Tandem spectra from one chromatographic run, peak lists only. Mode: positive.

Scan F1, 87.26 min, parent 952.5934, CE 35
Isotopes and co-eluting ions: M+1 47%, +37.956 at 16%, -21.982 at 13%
	328.335 ... 25
	399.889 ... 39
	424.249 ... 35
	441.239 ... 71
	490.206 ... 17
	594.089 ... 59
	611.383 ... 17
	612.421 ... 22
	625.388 ... 30
	668.049 ... 21
	685.567 ... 87
	686.400 ... 100
	690.301 ... 22
	724.463 ... 32
	779.246 ... 51
	786.428 ... 19
	839.723 ... 84
	840.688 ... 12
	887.811 ... 40
	889.737 ... 19
	909.429 ... 13
	935.733 ... 34

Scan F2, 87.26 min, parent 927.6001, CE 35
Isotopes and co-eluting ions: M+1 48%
	351.196 ... 100
	383.904 ... 23
	481.300 ... 39
	564.315 ... 34
	574.314 ... 37
	597.440 ... 24
	658.381 ... 73
	663.515 ... 18
	683.462 ... 12
	695.187 ... 48
	727.665 ... 18
	739.246 ... 52
	782.872 ... 18
	871.015 ... 28
	893.735 ... 29

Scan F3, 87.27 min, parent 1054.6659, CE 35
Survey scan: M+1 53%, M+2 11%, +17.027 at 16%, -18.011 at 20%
	547.138 ... 23
	578.559 ... 25
	685.557 ... 8
	703.632 ... 38
	755.076 ... 17
	788.667 ... 10
	857.800 ... 16
	917.496 ... 11
	923.797 ... 97
	948.518 ... 19
	965.502 ... 11
	1003.005 ... 16
	1008.887 ... 13
	1035.535 ... 100
	1036.580 ... 62

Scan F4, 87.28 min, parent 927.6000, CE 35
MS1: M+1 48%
	286.071 ... 58
	313.194 ... 39
	325.361 ... 24
	470.162 ... 23
	535.171 ... 18
	563.137 ... 45
	572.400 ... 58
	589.978 ... 19
	680.364 ... 32
	700.157 ... 28
	736.318 ... 25
	797.310 ... 49
	816.107 ... 43
	834.543 ... 58
	840.620 ... 32
	868.052 ... 15
	870.801 ... 87
	875.754 ... 46
	893.816 ... 100
	907.492 ... 77
	911.624 ... 33
	918.012 ... 18

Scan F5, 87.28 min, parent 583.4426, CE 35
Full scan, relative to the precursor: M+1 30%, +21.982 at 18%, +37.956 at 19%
	384.366 ... 8
	398.200 ... 5
	412.299 ... 100
	426.284 ... 78
	565.524 ... 5
	574.545 ... 3

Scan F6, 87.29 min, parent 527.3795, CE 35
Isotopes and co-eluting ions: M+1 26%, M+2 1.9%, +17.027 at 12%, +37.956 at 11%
	280.972 ... 2
	325.740 ... 6
	326.348 ... 6
	368.083 ... 5
	397.139 ... 100
	446.281 ... 4
	459.508 ... 4
	465.170 ... 2
	470.812 ... 3
	492.287 ... 2
	510.275 ... 49
	519.241 ... 7

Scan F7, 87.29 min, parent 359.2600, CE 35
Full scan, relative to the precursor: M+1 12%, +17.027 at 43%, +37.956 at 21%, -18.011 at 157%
	173.048 ... 2
	200.103 ... 3
	227.931 ... 6
	240.120 ... 6
	245.138 ... 2
	247.268 ... 7
	251.226 ... 25
	336.849 ... 3
	341.338 ... 100
	342.406 ... 5
	350.715 ... 3

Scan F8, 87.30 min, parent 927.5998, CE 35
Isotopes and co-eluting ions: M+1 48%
	342.941 ... 12
	459.229 ... 13
	480.299 ... 8
	573.597 ... 55
	670.415 ... 48
	683.322 ... 81
	685.520 ... 48
	688.459 ... 12
	694.496 ... 17
	714.312 ... 35
	765.770 ... 32
	798.292 ... 24
	831.438 ... 100
	869.395 ... 31
	875.690 ... 30
	880.408 ... 48
	885.743 ... 68
	910.645 ... 15
	911.731 ... 49
	914.666 ... 31

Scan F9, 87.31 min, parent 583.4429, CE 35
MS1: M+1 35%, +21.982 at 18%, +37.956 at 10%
	384.160 ... 7
	397.975 ... 4
	412.230 ... 100
	412.943 ... 2
	426.209 ... 67
	531.306 ... 2
	565.466 ... 5

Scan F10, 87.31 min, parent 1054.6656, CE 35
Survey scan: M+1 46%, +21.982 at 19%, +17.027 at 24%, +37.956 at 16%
	352.385 ... 46
	443.753 ... 23
	512.153 ... 100
	695.610 ... 40
	968.626 ... 35
	1035.616 ... 85

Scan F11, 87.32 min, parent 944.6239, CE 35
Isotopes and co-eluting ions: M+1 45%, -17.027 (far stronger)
	318.204 ... 25
	372.906 ... 22
	383.279 ... 21
	421.505 ... 21
	557.659 ... 9
	582.168 ... 8
	591.502 ... 16
	600.595 ... 52
	669.778 ... 6
	683.632 ... 13
	720.596 ... 21
	738.284 ... 40
	784.493 ... 24
	848.342 ... 56
	872.796 ... 45
	894.796 ... 18
	900.821 ... 17
	908.535 ... 67
	916.672 ... 27
	925.306 ... 7
	926.499 ... 100

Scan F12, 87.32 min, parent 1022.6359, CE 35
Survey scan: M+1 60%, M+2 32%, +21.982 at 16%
	426.934 ... 6
	441.305 ... 22
	451.283 ... 20
	507.754 ... 9
	508.396 ... 11
	525.970 ... 9
	554.374 ... 17
	564.162 ... 20
	572.414 ... 7
	580.113 ... 6
	663.151 ... 24
	667.383 ... 10
	684.856 ... 8
	685.519 ... 100
	776.233 ... 11
	845.464 ... 6
	889.722 ... 14
	891.317 ... 26
	905.872 ... 6
	918.059 ... 7
	1000.688 ... 14
	1004.570 ... 68

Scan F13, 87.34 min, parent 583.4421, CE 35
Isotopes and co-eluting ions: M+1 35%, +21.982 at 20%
	384.352 ... 10
	398.253 ... 6
	412.214 ... 100
	426.235 ... 57
	565.561 ... 3

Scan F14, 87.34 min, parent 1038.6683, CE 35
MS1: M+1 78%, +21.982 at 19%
	466.724 ... 19
	536.215 ... 24
	545.328 ... 49
	605.100 ... 58
	640.545 ... 10
	662.325 ... 17
	680.596 ... 64
	685.722 ... 66
	686.328 ... 74
	698.597 ... 22
	811.778 ... 25
	926.534 ... 22
	956.802 ... 11
	989.409 ... 100
	1021.572 ... 43

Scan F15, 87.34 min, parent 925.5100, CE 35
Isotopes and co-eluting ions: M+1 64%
	365.449 ... 20
	428.118 ... 100
	428.739 ... 17
	581.463 ... 29
	599.605 ... 32
	607.113 ... 13
	685.582 ... 18
	702.501 ... 34
	724.711 ... 22
	871.683 ... 39
	889.033 ... 44

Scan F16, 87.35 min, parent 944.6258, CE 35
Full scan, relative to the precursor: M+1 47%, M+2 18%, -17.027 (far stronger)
	503.323 ... 22
	553.112 ... 30
	554.617 ... 43
	588.368 ... 46
	667.685 ... 100
	763.614 ... 36
	848.540 ... 16
	909.733 ... 76
	925.355 ... 31
	926.382 ... 18

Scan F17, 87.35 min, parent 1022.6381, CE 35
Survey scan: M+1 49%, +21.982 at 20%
	310.362 ... 9
	338.095 ... 10
	396.175 ... 8
	512.553 ... 17
	554.672 ... 10
	563.783 ... 8
	564.629 ... 13
	582.076 ... 17
	663.109 ... 34
	667.238 ... 11
	679.243 ... 12
	685.440 ... 100
	730.339 ... 7
	750.146 ... 7
	776.542 ... 12
	778.469 ... 28
	788.641 ... 9
	863.604 ... 27
	873.453 ... 12
	891.581 ... 29
	939.651 ... 7
	1004.565 ... 79

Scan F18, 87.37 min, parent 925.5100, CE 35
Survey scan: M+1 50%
	245.076 ... 74
	344.342 ... 38
	489.454 ... 83
	775.360 ... 47
	858.279 ... 100

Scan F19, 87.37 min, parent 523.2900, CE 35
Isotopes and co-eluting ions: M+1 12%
	184.127 ... 9
	185.081 ... 3
	234.855 ... 3
	263.202 ... 3
	264.086 ... 7
	338.317 ... 21
	358.000 ... 4
	359.870 ... 4
	389.012 ... 3
	417.090 ... 4
	418.063 ... 13
	430.704 ... 2
	431.378 ... 3
	435.995 ... 2
	453.141 ... 4
	478.468 ... 5
	504.560 ... 48
	505.337 ... 100

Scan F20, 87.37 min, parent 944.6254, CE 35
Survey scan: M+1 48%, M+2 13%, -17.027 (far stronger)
	305.032 ... 8
	425.316 ... 15
	435.464 ... 25
	442.409 ... 24
	537.480 ... 12
	559.707 ... 50
	600.548 ... 8
	647.820 ... 17
	723.410 ... 9
	731.301 ... 20
	762.843 ... 9
	785.811 ... 36
	797.567 ... 22
	805.555 ... 9
	820.428 ... 8
	827.644 ... 13
	831.471 ... 19
	851.187 ... 9
	858.676 ... 26
	867.261 ... 72
	912.616 ... 9
	926.506 ... 100

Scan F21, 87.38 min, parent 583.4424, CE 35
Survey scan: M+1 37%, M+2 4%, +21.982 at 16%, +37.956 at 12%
	252.287 ... 2
	273.198 ... 2
	384.135 ... 4
	385.309 ... 7
	387.319 ... 2
	397.230 ... 3
	399.306 ... 10
	412.236 ... 95
	413.302 ... 100
	426.246 ... 57
	427.340 ... 75
	453.450 ... 4
	470.995 ... 2
	515.409 ... 4
	523.088 ... 6
	548.510 ... 3
	565.218 ... 3
	566.388 ... 16
	567.342 ... 5
	573.619 ... 3

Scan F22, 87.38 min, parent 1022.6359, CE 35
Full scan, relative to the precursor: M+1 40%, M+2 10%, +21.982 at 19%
	441.540 ... 9
	554.477 ... 6
	564.492 ... 9
	582.678 ... 11
	610.606 ... 4
	645.740 ... 9
	663.321 ... 5
	667.311 ... 8
	671.293 ... 16
	679.106 ... 11
	685.385 ... 100
	695.047 ... 14
	778.235 ... 19
	794.370 ... 19
	856.761 ... 6
	863.484 ... 31
	873.623 ... 4
	882.605 ... 5
	890.170 ... 10
	891.682 ... 17
	919.667 ... 5
	1004.571 ... 71

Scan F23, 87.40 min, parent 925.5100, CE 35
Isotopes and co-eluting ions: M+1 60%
	293.082 ... 21
	371.408 ... 42
	472.168 ... 27
	561.839 ... 11
	578.316 ... 19
	581.677 ... 44
	606.855 ... 27
	673.062 ... 35
	699.432 ... 14
	711.382 ... 67
	779.330 ... 97
	793.089 ... 14
	810.457 ... 10
	811.811 ... 100
	821.371 ... 19
	852.681 ... 37
	863.619 ... 11
	906.834 ... 25

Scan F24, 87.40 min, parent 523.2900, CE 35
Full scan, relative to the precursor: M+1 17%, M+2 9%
	184.020 ... 4
	246.145 ... 3
	264.291 ... 7
	337.075 ... 5
	338.387 ... 30
	418.163 ... 9
	434.902 ... 3
	462.438 ... 2
	463.445 ... 3
	472.380 ... 2
	504.473 ... 21
	505.341 ... 100

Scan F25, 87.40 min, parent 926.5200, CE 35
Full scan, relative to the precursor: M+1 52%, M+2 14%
	431.451 ... 17
	522.455 ... 27
	581.949 ... 26
	618.331 ... 19
	620.561 ... 21
	637.806 ... 21
	704.778 ... 28
	712.479 ... 27
	751.596 ... 27
	768.520 ... 32
	781.405 ... 24
	785.618 ... 28
	792.709 ... 34
	794.617 ... 17
	797.007 ... 27
	824.688 ... 76
	828.754 ... 44
	867.900 ... 15
	870.926 ... 43
	890.336 ... 30
	907.914 ... 100
	908.617 ... 60

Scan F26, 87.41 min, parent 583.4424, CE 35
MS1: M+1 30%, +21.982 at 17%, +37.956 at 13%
	314.232 ... 3
	384.206 ... 4
	390.366 ... 2
	399.364 ... 9
	412.198 ... 98
	413.243 ... 100
	426.217 ... 60
	427.189 ... 63
	453.546 ... 2
	481.044 ... 3
	494.690 ... 4
	521.300 ... 3
	525.373 ... 2
	540.263 ... 4
	548.452 ... 6
	549.237 ... 3
	557.252 ... 6
	566.301 ... 12
	567.178 ... 5
	568.558 ... 2

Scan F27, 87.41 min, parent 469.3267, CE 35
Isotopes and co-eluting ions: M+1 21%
	234.137 ... 8
	275.293 ... 8
	364.205 ... 100
	368.428 ... 3
	433.318 ... 100
	449.416 ... 13
	450.775 ... 28
	452.242 ... 7
	453.212 ... 9
	460.977 ... 8

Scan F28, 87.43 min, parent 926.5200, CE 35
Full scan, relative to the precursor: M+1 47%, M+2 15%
	423.492 ... 22
	582.289 ... 34
	595.696 ... 18
	600.483 ... 15
	668.446 ... 94
	678.228 ... 11
	766.144 ... 58
	780.440 ... 35
	802.088 ... 31
	804.101 ... 27
	838.422 ... 27
	840.245 ... 12
	847.062 ... 100
	856.538 ... 31
	882.658 ... 9
	908.657 ... 8

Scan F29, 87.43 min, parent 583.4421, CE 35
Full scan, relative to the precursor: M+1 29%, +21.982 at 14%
	342.283 ... 3
	358.307 ... 2
	384.328 ... 7
	385.372 ... 10
	398.260 ... 4
	399.413 ... 4
	412.274 ... 74
	413.311 ... 100
	426.308 ... 44
	427.345 ... 59
	526.454 ... 5
	566.429 ... 7
	569.958 ... 4

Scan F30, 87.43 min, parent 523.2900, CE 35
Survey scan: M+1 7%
	184.059 ... 5
	185.085 ... 6
	264.299 ... 4
	337.376 ... 5
	338.333 ... 19
	351.435 ... 3
	407.490 ... 6
	417.076 ... 4
	418.158 ... 14
	479.334 ... 2
	504.353 ... 43
	505.279 ... 100
	514.247 ... 2

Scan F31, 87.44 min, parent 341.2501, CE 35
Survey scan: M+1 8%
	142.909 ... 3
	149.162 ... 4
	165.093 ... 2
	245.069 ... 2
	247.296 ... 5
	306.367 ... 3
	323.374 ... 100

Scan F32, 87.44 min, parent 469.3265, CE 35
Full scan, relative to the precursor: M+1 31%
	277.272 ... 3
	328.377 ... 5
	364.277 ... 41
	433.463 ... 100
	450.921 ... 25
	452.046 ... 4

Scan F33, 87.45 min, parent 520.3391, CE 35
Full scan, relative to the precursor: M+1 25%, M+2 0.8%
	184.108 ... 78
	379.419 ... 3
	502.407 ... 100

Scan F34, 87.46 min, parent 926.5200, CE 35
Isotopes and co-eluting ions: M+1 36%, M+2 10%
	487.120 ... 100
	557.705 ... 40
	572.445 ... 20
	582.482 ... 44
	679.455 ... 23
	908.903 ... 47

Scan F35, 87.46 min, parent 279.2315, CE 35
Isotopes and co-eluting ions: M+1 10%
	95.015 ... 13
	120.056 ... 19
	122.921 ... 12
	137.028 ... 17
	150.983 ... 24
	161.078 ... 13
	163.146 ... 8
	165.007 ... 17
	166.157 ... 9
	166.964 ... 10
	177.123 ... 15
	179.049 ... 12
	181.053 ... 10
	187.164 ... 17
	195.184 ... 19
	197.013 ... 7
	204.975 ... 9
	209.107 ... 20
	223.152 ... 31
	233.195 ... 10
	243.271 ... 76
	261.185 ... 100

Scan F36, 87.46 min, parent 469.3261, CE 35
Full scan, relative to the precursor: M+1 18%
	227.754 ... 4
	356.288 ... 3
	364.137 ... 42
	433.226 ... 100
	451.176 ... 43

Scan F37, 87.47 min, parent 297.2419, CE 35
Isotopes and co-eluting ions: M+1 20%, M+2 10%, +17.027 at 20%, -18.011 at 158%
	183.119 ... 3
	196.926 ... 4
	211.160 ... 2
	227.240 ... 2
	237.158 ... 4
	239.201 ... 9
	243.296 ... 2
	251.224 ... 3
	256.843 ... 3
	261.241 ... 3
	279.270 ... 100

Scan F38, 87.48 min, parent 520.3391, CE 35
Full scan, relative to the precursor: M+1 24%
	184.003 ... 75
	379.247 ... 4
	502.404 ... 100

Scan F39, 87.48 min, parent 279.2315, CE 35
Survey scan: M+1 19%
	120.145 ... 23
	123.018 ... 11
	134.963 ... 8
	137.090 ... 21
	147.082 ... 11
	149.051 ... 16
	151.144 ... 14
	165.017 ... 22
	167.025 ... 8
	177.090 ... 23
	179.214 ... 15
	181.068 ... 12
	183.116 ... 9
	187.119 ... 27
	191.161 ... 12
	195.113 ... 30
	204.857 ... 12
	209.166 ... 26
	221.258 ... 11
	223.145 ... 21
	243.242 ... 60
	261.317 ... 100

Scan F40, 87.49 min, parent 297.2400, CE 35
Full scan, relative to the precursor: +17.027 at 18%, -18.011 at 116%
	150.867 ... 3
	171.089 ... 4
	181.129 ... 2
	182.962 ... 4
	197.068 ... 10
	199.186 ... 2
	211.128 ... 4
	239.221 ... 9
	243.133 ... 2
	251.308 ... 5
	253.747 ... 5
	255.022 ... 2
	274.224 ... 3
	279.268 ... 100

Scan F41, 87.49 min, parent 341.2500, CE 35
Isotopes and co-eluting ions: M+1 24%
	121.004 ... 3
	157.057 ... 3
	247.240 ... 8
	299.207 ... 6
	305.248 ... 2
	323.327 ... 100

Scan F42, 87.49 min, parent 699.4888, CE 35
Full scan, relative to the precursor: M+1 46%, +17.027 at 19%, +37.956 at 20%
	227.084 ... 9
	293.067 ... 4
	302.140 ... 4
	344.166 ... 17
	389.139 ... 3
	433.780 ... 2
	469.133 ... 9
	515.968 ... 3
	540.628 ... 3
	555.394 ... 2
	576.612 ... 3
	582.383 ... 100
	584.472 ... 2
	591.924 ... 2
	600.604 ... 5
	623.739 ... 3
	642.382 ... 4
	645.952 ... 3
	663.349 ... 4
	676.977 ... 4
	681.333 ... 53
	682.240 ... 11

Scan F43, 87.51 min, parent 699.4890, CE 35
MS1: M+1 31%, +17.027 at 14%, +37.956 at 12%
	225.075 ... 4
	226.819 ... 14
	267.256 ... 5
	314.832 ... 4
	344.165 ... 50
	386.188 ... 4
	400.883 ... 6
	424.143 ... 6
	454.073 ... 4
	469.129 ... 23
	525.238 ... 6
	568.315 ... 5
	582.252 ... 100
	582.948 ... 9
	596.471 ... 4
	611.351 ... 4
	640.828 ... 6
	642.859 ... 10
	673.279 ... 8
	681.377 ... 78
	682.301 ... 23
	691.674 ... 7

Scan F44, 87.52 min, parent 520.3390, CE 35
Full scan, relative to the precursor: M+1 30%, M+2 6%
	184.058 ... 64
	185.162 ... 8
	309.252 ... 3
	420.304 ... 2
	444.451 ... 2
	450.938 ... 4
	502.481 ... 51
	503.519 ... 100
	512.052 ... 3

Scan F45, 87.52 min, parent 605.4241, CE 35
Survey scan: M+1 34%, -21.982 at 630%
	248.219 ... 2
	263.836 ... 11
	266.313 ... 4
	292.287 ... 4
	293.284 ... 4
	309.336 ... 100
	318.992 ... 3
	323.367 ... 40
	335.321 ... 33
	349.180 ... 19
	361.926 ... 6
	411.483 ... 11
	425.414 ... 4
	434.290 ... 2
	510.399 ... 7
	532.109 ... 6
	569.211 ... 2
	588.814 ... 7

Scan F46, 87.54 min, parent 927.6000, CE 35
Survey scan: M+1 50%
	353.182 ... 11
	412.172 ... 17
	417.497 ... 23
	441.275 ... 11
	572.412 ... 62
	596.638 ... 21
	644.099 ... 44
	681.328 ... 100
	682.040 ... 9
	780.423 ... 44
	781.326 ... 32
	833.744 ... 12
	856.371 ... 8
	857.050 ... 10
	867.107 ... 36
	909.537 ... 42

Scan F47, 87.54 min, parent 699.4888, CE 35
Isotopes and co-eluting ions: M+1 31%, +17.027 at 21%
	227.132 ... 42
	344.096 ... 42
	418.753 ... 16
	441.396 ... 5
	468.755 ... 5
	469.414 ... 11
	471.296 ... 4
	538.418 ... 5
	553.930 ... 8
	582.445 ... 100
	600.430 ... 11
	645.535 ... 3
	663.532 ... 2
	680.503 ... 5
	681.501 ... 64

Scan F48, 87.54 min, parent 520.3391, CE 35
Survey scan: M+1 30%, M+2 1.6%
	184.082 ... 70
	184.975 ... 16
	204.899 ... 3
	352.176 ... 3
	380.148 ... 5
	404.259 ... 4
	429.093 ... 2
	451.387 ... 4
	463.261 ... 3
	502.360 ... 38
	503.508 ... 100

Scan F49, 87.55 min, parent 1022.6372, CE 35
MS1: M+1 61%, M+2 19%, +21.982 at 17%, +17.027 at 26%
	329.403 ... 26
	452.238 ... 23
	465.116 ... 21
	489.807 ... 15
	547.401 ... 18
	564.157 ... 30
	596.493 ... 15
	646.241 ... 29
	677.189 ... 21
	678.758 ... 25
	685.249 ... 15
	686.458 ... 85
	772.590 ... 17
	776.807 ... 37
	833.226 ... 15
	835.275 ... 56
	892.601 ... 14
	906.257 ... 60
	958.624 ... 100
	977.724 ... 26
	987.482 ... 16
	1005.419 ... 73

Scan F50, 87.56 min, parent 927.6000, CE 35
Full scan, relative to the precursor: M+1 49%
	304.812 ... 34
	397.322 ... 12
	572.475 ... 58
	582.100 ... 22
	615.083 ... 54
	640.383 ... 12
	641.916 ... 18
	681.183 ... 21
	705.477 ... 24
	767.302 ... 12
	773.650 ... 15
	788.082 ... 10
	796.341 ... 45
	809.633 ... 15
	810.320 ... 60
	827.716 ... 16
	839.359 ... 24
	867.662 ... 9
	869.059 ... 20
	897.050 ... 26
	909.419 ... 100
	910.199 ... 47

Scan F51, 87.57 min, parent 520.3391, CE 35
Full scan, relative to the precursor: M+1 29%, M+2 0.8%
	184.011 ... 88
	185.101 ... 24
	371.039 ... 2
	380.337 ... 5
	390.249 ... 2
	502.487 ... 52
	503.543 ... 100
	504.501 ... 2

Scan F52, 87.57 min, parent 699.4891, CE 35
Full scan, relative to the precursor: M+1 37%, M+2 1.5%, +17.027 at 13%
	345.352 ... 40
	380.296 ... 10
	419.144 ... 11
	428.744 ... 8
	468.748 ... 15
	469.946 ... 25
	514.237 ... 11
	539.247 ... 6
	542.004 ... 12
	551.743 ... 19
	582.784 ... 44
	583.509 ... 100
	595.337 ... 5
	647.188 ... 11
	682.198 ... 48
	683.364 ... 8
	691.692 ... 20

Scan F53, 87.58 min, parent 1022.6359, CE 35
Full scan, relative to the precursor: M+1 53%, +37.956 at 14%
	342.026 ... 23
	468.921 ... 12
	482.971 ... 23
	484.180 ... 22
	527.533 ... 10
	537.324 ... 15
	564.342 ... 45
	652.159 ... 18
	658.456 ... 47
	664.241 ... 25
	671.575 ... 25
	677.330 ... 40
	678.353 ... 71
	685.457 ... 99
	686.468 ... 98
	867.978 ... 17
	892.091 ... 58
	919.845 ... 69
	922.591 ... 54
	987.736 ... 18
	1005.535 ... 100

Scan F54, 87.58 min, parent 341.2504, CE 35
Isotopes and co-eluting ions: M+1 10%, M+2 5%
	135.153 ... 3
	247.232 ... 7
	259.294 ... 2
	299.169 ... 4
	305.363 ... 3
	313.209 ... 3
	323.329 ... 100

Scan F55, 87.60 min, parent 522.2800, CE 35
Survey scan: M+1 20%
	184.053 ... 17
	185.993 ... 5
	233.049 ... 3
	319.307 ... 5
	337.401 ... 32
	417.248 ... 9
	483.514 ... 3
	491.313 ... 3
	503.695 ... 52
	504.474 ... 100

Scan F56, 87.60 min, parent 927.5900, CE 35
	581.952 ... 44
	689.751 ... 20
	704.596 ... 36
	713.353 ... 31
	723.421 ... 24
	848.372 ... 60
	849.547 ... 53
	866.508 ... 21
	905.876 ... 100
	909.870 ... 93

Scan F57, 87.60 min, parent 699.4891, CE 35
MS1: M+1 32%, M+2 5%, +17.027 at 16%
	228.126 ... 15
	251.123 ... 10
	272.250 ... 15
	275.060 ... 5
	278.931 ... 9
	290.016 ... 19
	344.157 ... 17
	345.114 ... 24
	353.431 ... 5
	469.485 ... 12
	514.678 ... 6
	559.624 ... 12
	582.030 ... 29
	583.428 ... 100
	586.701 ... 7
	628.463 ... 8
	656.666 ... 4
	668.562 ... 12
	682.566 ... 83

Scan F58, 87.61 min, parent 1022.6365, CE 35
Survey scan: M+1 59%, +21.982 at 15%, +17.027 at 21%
	499.751 ... 23
	543.420 ... 12
	567.260 ... 49
	653.474 ... 30
	668.478 ... 47
	671.574 ... 15
	672.450 ... 26
	679.471 ... 21
	686.333 ... 33
	734.062 ... 8
	846.169 ... 48
	874.357 ... 24
	882.493 ... 8
	892.792 ... 13
	905.877 ... 46
	908.647 ... 11
	937.841 ... 13
	977.397 ... 61
	992.198 ... 12
	1005.754 ... 100

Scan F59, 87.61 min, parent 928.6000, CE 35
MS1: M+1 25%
	392.813 ... 51
	434.892 ... 95
	697.425 ... 79
	754.879 ... 35
	889.225 ... 100

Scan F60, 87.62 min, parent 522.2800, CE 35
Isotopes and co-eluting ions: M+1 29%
	184.020 ... 13
	185.055 ... 6
	263.285 ... 6
	337.338 ... 14
	417.149 ... 6
	503.663 ... 42
	504.316 ... 100

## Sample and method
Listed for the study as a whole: food metagenome, blank sample
Acquired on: LTQ-FT (Thermo Fisher Scientific)
Sample: organism: food metagenome; food: Natto
Data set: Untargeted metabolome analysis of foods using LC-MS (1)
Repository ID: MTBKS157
